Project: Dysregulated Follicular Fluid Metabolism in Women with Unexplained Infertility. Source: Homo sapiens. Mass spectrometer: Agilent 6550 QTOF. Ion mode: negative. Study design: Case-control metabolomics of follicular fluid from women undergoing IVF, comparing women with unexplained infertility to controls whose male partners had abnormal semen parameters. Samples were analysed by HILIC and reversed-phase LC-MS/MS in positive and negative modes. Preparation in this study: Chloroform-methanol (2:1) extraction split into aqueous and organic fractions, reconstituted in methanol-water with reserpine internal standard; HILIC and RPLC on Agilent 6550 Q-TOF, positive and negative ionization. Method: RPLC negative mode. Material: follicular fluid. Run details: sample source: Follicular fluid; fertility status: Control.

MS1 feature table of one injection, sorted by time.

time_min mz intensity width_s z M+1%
6.94 765.2765 9.8e2 17 - -
6.94 622.3156 8.9e2 25 - -
6.94 238.9923 8.5e2 22 - -
6.94 143.8857 8.5e2 55 - -
6.99 599.3687 3.3e3 24 - -
6.99 493.2411 2.4e3 48 - -
6.99 410.9966 2.1e3 79 - -
6.99 224.9934 1.3e3 81 - -
6.99 115.9191 1.2e3 104 - -
6.99 220.8509 1.0e3 85 - -
6.99 767.2757 9.0e2 13 - -
6.99 981.5488 8.9e2 13 - -
6.99 222.8498 8.9e2 29 - -
6.99 174.9984 8.5e2 28 - -
6.99 176.9959 7.7e2 48 - -
7.05 360.9930 2.4e3 71 - -
7.05 392.9931 2.1e3 30 - -
7.05 298.9926 2.0e3 178 - -
7.05 226.8664 1.8e3 80 - -
7.05 230.9863 1.7e3 161 - -
7.05 983.5620 1.1e3 17 - -
7.05 225.8438 1.1e3 44 - -
7.05 256.9854 1.0e3 40 - -
7.05 234.9938 9.1e2 40 - -
7.05 200.9955 7.3e2 39 - -
7.10 977.4398 3.5e3 35 1 56
7.10 158.8446 3.4e3 236 - -
7.10 152.8818 2.9e3 118 - -
7.10 348.9919 2.5e3 158 - -
7.10 187.8698 2.4e3 165 - -
7.10 583.3077 2.2e3 30 - -
7.10 296.9941 1.8e3 123 - -
7.10 318.9897 1.7e3 129 - -
7.10 192.8910 1.6e3 109 - -
7.10 268.9916 1.6e3 38 - -
7.10 565.2968 1.5e3 44 - -
7.10 393.1730 1.5e3 66 - -
7.10 158.9176 1.5e3 157 - -
7.10 184.8755 1.4e3 105 - -
7.10 312.9973 1.3e3 82 - -
